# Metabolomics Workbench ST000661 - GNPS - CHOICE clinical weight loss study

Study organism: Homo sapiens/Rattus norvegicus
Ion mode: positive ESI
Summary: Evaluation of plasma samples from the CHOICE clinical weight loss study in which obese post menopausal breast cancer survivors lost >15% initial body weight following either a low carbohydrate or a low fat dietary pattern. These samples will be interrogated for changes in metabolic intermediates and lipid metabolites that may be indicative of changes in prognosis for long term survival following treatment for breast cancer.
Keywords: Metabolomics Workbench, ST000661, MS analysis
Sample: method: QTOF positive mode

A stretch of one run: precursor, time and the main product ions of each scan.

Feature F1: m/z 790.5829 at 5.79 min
86.0987;1.1
125.0007;1.8
184.0745;26.7
185.0784;2.4
186.0768;1.1
198.0906;0.9
607.4686;0.8
719.6060;0.6
790.5813;100.0

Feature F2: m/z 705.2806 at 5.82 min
86.0983;2.1
125.0008;9.9
184.0739;100.0
185.0764;25.6
186.0807;2.2
264.2684;2.3
686.5670;4.1
702.3596;2.2
703.5726;19.5

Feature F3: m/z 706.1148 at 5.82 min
86.0984;2.8
125.0012;5.7
184.0733;100.0
185.0769;35.5
186.0782;13.6
687.5726;3.8
703.3330;4.3

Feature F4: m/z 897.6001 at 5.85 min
184.0731;21.9
703.5745;100.0
897.6068;10.2

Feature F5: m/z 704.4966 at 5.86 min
125.0003;3.8
184.0741;100.0
185.0765;20.7
686.5667;4.2
702.3506;3.0

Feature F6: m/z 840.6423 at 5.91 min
184.0732;18.0
782.5706;100.0

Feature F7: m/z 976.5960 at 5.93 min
184.0742;11.0
782.5686;100.0
976.5978;20.5

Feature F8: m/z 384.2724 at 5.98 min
79.0591;1.8
86.1086;1.5
104.1064;1.8
104.1112;1.2
107.0863;1.2
118.9205;6.9
162.9476;33.6
180.9612;2.7
184.0784;3.8
222.0210;9.4
240.0443;3.7
262.2516;13.4
264.2681;9.7
292.3047;2.0
322.2500;2.1
345.7242;2.2
375.2684;36.3
384.2745;100.0

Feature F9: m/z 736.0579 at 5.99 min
124.9997;7.8
184.0735;100.0
185.0778;12.2
186.0791;11.7
476.2986;7.7
503.5059;3.4
520.5164;5.8
521.5143;5.5
522.5181;4.1
528.5121;5.2
529.5201;11.6
547.5349;5.2
552.5322;7.3
676.5257;14.9
706.5197;7.6
732.5508;24.2
734.5570;10.6
736.0594;91.1

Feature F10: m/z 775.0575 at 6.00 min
124.9967;0.7
184.0737;10.7
472.2518;1.1
478.3310;6.0
502.3228;1.4
526.3323;9.3
528.5209;9.7
599.5078;8.3
633.9235;4.1
711.4664;2.6
745.5204;4.4
748.6068;3.5
770.5581;2.7
770.5905;2.7
775.0577;100.0

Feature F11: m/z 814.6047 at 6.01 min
184.0743;93.0
621.4874;28.1
673.5027;9.3
673.5406;20.6
754.5148;27.2
756.5558;100.0
779.5318;13.3
804.5762;3.4
811.9560;6.8

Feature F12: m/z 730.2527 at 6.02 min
125.0012;6.2
184.0730;100.0
185.0793;2.8
711.5778;6.0
712.5745;2.7
727.3317;6.1

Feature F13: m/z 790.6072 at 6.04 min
184.0734;26.5
649.5194;5.8
732.5524;100.0

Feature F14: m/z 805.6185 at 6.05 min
125.0016;1.0
184.0735;38.6
622.4823;1.0
746.4792;1.8
787.6063;1.0
805.6225;100.0

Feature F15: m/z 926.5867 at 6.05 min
184.0732;14.5
732.5541;100.0
926.5812;18.8

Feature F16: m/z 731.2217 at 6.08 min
125.0010;4.8
184.0737;100.0
185.0770;15.1
186.0741;3.7
712.5889;2.0
728.2607;3.7

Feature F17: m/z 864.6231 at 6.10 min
184.0737;17.4
522.5255;3.5
540.5330;5.0
806.5696;100.0
864.6277;13.3

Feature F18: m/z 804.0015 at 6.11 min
86.1000;3.9
184.0747;100.0
185.0776;20.5
782.5667;12.5
782.5920;5.8
783.5753;22.4

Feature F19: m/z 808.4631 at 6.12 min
125.0006;3.2
184.0741;100.0
185.0770;16.2
186.0782;6.0
806.0005;2.3
806.0381;2.2

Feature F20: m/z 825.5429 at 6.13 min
184.0761;100.0
185.0780;7.7
526.3254;3.2
766.5472;7.8
809.5795;8.0

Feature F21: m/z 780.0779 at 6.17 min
125.0014;14.2
166.0673;6.2
184.0735;100.0
185.0773;2.2
478.3186;2.9
496.3413;3.4
575.4987;4.7
721.4771;2.4
758.5712;71.1
759.5400;4.2
759.5731;53.3
760.5725;17.1
760.6110;2.4

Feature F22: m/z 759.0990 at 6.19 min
86.0987;4.1
125.0005;9.8
184.0738;100.0
496.3393;2.1
756.1669;5.4

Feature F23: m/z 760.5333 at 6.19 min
125.0002;4.8
184.0740;100.0
185.0765;36.2
186.0779;15.0
758.1516;6.7

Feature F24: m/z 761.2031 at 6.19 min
86.0983;2.3
125.0005;5.8
184.0735;100.0
185.0764;31.1
186.0782;12.4
758.1674;2.1

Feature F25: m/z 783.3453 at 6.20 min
86.0985;2.1
125.0003;4.7
184.0736;100.0
185.0767;5.6

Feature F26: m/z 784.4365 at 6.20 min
125.0006;3.5
184.0737;100.0
185.0766;25.5
186.0776;9.3
782.0885;3.5

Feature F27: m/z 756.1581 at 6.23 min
86.0993;2.8
184.0727;100.0
184.0922;14.2
185.0730;22.4

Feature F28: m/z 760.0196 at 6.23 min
86.0983;2.9
125.0005;6.8
184.0739;100.0
185.0764;24.6
757.1682;5.3

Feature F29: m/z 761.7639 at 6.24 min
86.0975;2.0
125.0003;3.8
184.0736;100.0
185.0765;43.7
186.0778;33.7
187.0802;4.6
759.1650;6.7

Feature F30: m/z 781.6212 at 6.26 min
125.0002;1.5
146.9814;3.9
184.0728;49.1
478.3288;1.1
575.5070;1.0
576.5069;4.9
597.4789;2.1
598.4890;20.8
623.4957;1.1
623.5147;1.0
721.4758;1.8
722.4828;25.7
763.6123;2.4
779.0740;1.0
779.1143;1.9
781.6156;100.0

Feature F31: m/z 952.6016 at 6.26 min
184.0731;12.9
758.5704;100.0
952.6008;16.7

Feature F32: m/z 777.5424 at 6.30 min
184.0739;11.0
478.3250;7.1
478.3465;2.6
502.3235;19.5
575.5056;12.8
575.5286;1.9
636.5134;9.0
649.4304;6.3
718.4966;3.7
737.4366;7.5
777.5517;100.0

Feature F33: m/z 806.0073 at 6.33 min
86.1013;6.8
166.0627;6.3
184.0742;100.0
623.5075;6.1
746.4955;3.3
747.4863;3.3
747.5712;3.3
784.5787;42.6
785.5837;57.5

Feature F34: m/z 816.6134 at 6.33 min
125.0020;2.4
184.0743;49.5
186.0777;2.9
675.5396;3.8
758.5710;100.0

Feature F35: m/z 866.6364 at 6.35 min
184.0733;13.1
502.3378;2.8
606.5712;3.5
806.5450;2.5
808.5865;100.0
866.6416;22.7

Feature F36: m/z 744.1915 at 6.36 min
184.0716;100.0
185.0784;4.3
601.5113;30.9
602.5188;7.7

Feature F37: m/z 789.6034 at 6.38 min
184.0729;27.1
185.0778;11.4
185.1019;0.7
186.0761;8.4
187.0810;2.2
188.0808;1.0
604.5448;3.4
786.5934;7.0
789.6036;100.0

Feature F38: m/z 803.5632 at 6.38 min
166.0654;1.3
184.0740;12.2
478.3244;9.8
478.3438;2.3
481.1931;3.0
502.3169;3.5
502.3396;2.3
504.3539;7.0
528.3427;19.6
601.5291;6.8
649.5021;3.5
664.2742;8.1
675.4366;6.3
801.0176;1.0
801.0345;2.9
803.5616;100.0

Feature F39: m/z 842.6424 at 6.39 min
184.0743;24.3
783.4937;2.7
784.5864;100.0

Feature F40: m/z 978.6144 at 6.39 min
184.0741;11.3
784.5844;100.0
978.6141;15.7

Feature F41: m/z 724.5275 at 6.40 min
134.1226;2.8
184.0718;14.5
335.2568;10.2
337.2769;13.4
337.2848;2.9
337.3056;1.5
388.2609;16.3
583.5035;42.9
724.5197;100.0

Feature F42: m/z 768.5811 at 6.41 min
184.0738;22.1
185.0772;2.9
327.2950;1.2
340.2905;1.6
341.3018;1.0
577.7019;2.6
579.5345;47.7
625.5124;2.1
625.5402;1.0
626.5190;7.0
627.5253;34.0
751.5557;4.7
768.5840;100.0

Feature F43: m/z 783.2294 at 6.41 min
125.0014;4.3
184.0737;100.0
184.8570;2.3
185.0795;7.7
528.3436;7.7
758.5668;3.4
759.5637;4.6
781.5516;3.5

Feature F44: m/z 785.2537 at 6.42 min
86.0989;2.4
125.0010;5.2
184.0746;100.0
782.1025;3.2

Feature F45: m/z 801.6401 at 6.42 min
125.0001;2.0
184.0739;68.3
463.3293;1.5
784.5725;5.0
784.5908;7.6
796.5977;8.9
801.6461;100.0

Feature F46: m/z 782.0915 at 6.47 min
86.0974;2.2
125.0023;6.0
184.0737;100.0
185.0736;2.0
185.0944;2.8
552.3450;4.0
576.5088;3.3
582.5508;2.2
625.5145;2.6
625.5474;4.3
731.6400;5.6
753.5889;3.1
754.6018;5.0
763.6047;2.5
766.5768;5.1

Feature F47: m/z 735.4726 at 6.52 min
125.0000;3.2
184.0740;100.0
185.0765;16.0
733.2420;2.1

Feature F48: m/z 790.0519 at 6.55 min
125.0045;2.5
184.0729;100.0
465.3582;9.7
492.3473;10.0
502.3256;21.0
585.5409;5.4
607.5016;2.8
654.4461;14.4
730.4716;3.0
731.4938;10.1
731.5452;12.2
769.5887;12.5

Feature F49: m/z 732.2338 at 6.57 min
125.0004;5.8
184.0738;100.0
185.0775;4.3

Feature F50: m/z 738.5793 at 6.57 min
184.0740;16.1
184.0983;0.6
185.0776;7.7
186.0786;7.5
187.0780;1.4
187.0916;0.6
379.2851;1.3
595.6422;1.1
597.5085;1.4
597.5325;4.9
736.2881;1.6
738.5836;100.0

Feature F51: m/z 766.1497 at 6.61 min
86.0971;3.4
125.0010;23.1
166.0629;5.5
184.0739;100.0
184.8552;5.6
185.2034;3.1
186.0788;6.5
187.0844;2.3
478.3319;11.5
496.3118;3.1
496.3492;11.8
504.3494;6.0
522.3556;4.5
577.5150;3.7
577.5370;4.7
580.5410;9.7
625.5219;21.5
760.5862;100.0

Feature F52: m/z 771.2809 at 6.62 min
86.0992;4.5
125.0003;5.9
184.0729;100.0
185.0772;29.2
186.0780;9.9
629.5341;3.8
760.5720;2.1
761.5859;6.3
762.5824;5.3
762.6088;3.2
763.6133;2.1
764.6076;2.1
768.1358;3.2

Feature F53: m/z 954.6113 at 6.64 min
184.0739;12.5
760.5864;100.0
954.6168;16.4

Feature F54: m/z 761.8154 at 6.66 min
86.0988;4.6
125.0006;11.8
166.0631;2.5
184.0738;100.0
184.8567;8.5
184.9662;5.6
185.0755;40.6
185.8241;2.7
496.3396;3.0
497.3437;4.8
505.3486;2.3
578.5219;2.8
759.1768;19.5

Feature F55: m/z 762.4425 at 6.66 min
86.0983;2.2
125.0006;5.4
184.0741;100.0
185.0767;28.2
186.0782;8.5
760.1787;3.6

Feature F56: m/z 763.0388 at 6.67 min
86.0988;2.3
125.0005;4.8
184.0742;100.0
185.0769;28.8
186.0782;12.4
760.1805;3.5

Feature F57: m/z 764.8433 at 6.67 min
184.0742;57.8
185.0770;28.6
186.0782;29.2
187.0819;6.8
579.5357;100.0
762.1752;2.3

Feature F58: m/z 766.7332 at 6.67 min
184.0737;58.0
186.0794;2.0
341.3096;2.2
577.5126;2.9
579.5363;5.9
580.5392;4.9
581.5413;27.5
583.5225;2.5
625.5190;100.0
707.5090;5.2
764.0999;2.1
764.1485;3.1

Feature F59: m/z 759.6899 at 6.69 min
125.0008;2.7
184.0739;100.0
185.0762;20.0
186.0785;4.5

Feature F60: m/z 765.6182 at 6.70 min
184.0740;7.8
185.0766;3.1
186.0780;4.1
579.5355;12.1
580.5380;100.0

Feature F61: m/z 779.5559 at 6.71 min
184.0721;2.5
478.3210;11.8
504.3468;13.5
577.5036;5.1
596.5468;13.1
610.5420;1.9
636.5374;2.4
636.5642;1.0
637.5612;1.0
638.5486;10.9
651.4405;2.3
666.3044;1.0
720.5057;1.0
720.5219;4.4
720.5438;4.3
761.4467;1.1
779.5646;100.0

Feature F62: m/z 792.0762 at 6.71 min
125.0031;3.6
184.0725;100.0
185.0744;19.5
186.0776;10.8
478.3259;7.0
479.3260;7.0
504.3571;17.9
527.3074;14.6
606.5676;19.6
651.5226;16.2
662.9588;16.4
733.4974;12.9
764.5620;13.2
792.0868;61.2

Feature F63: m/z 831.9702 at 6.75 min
184.0742;100.0
185.0774;6.7
526.3253;5.9
648.5638;26.2
772.5584;53.6
786.5807;7.2
810.5983;87.9
811.6257;7.3

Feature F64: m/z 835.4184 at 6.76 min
125.0000;4.0
184.0742;100.0
185.0762;10.2
832.9483;5.0

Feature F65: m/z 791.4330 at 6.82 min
86.1010;8.0
124.9975;4.1
125.0094;6.9
166.0663;3.2
184.0738;100.0
185.0757;36.6
185.0928;11.7
186.0761;17.4
651.5314;6.3
735.2062;3.3
787.6043;13.8
787.6349;6.9

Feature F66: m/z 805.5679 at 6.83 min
184.0732;5.6
502.3254;23.2
663.4329;6.4
664.2525;8.5
805.5747;100.0

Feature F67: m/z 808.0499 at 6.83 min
184.0747;94.3
185.0793;42.8
786.5794;82.3
786.6172;100.0
787.6050;76.5

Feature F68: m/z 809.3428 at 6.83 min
125.0014;4.3
184.0739;100.0
625.5204;5.2
626.5093;2.8
626.5287;5.6
749.5020;14.8
749.5342;5.1
750.5124;14.2
786.5822;7.4
788.6179;3.2
790.6187;4.2
791.6455;4.2
807.0605;7.8
807.0985;3.2

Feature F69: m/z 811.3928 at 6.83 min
125.0006;4.4
184.0740;100.0
185.0769;9.1
809.0334;4.1

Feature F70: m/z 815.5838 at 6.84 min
124.9999;3.2
184.0737;100.0
185.0770;29.7
186.0778;33.5
187.0805;7.9
759.5757;4.0
813.0103;8.3
813.6222;16.5

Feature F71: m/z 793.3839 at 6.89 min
184.0738;6.9
651.5365;35.2
652.5375;100.0
786.5977;3.1

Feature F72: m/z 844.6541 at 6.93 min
184.0731;20.3
786.5983;100.0

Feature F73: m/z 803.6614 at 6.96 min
125.0007;1.4
184.0729;32.2
185.0757;3.6
186.0786;1.3
387.2875;0.7
416.2902;1.3
465.3337;0.8
603.5380;0.9
604.5383;1.8
744.5808;2.0
744.6058;0.7
745.5469;0.7
745.5875;19.7
780.6482;0.7
803.6576;100.0

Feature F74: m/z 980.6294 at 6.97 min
184.0732;12.1
786.5989;100.0
980.6241;22.7
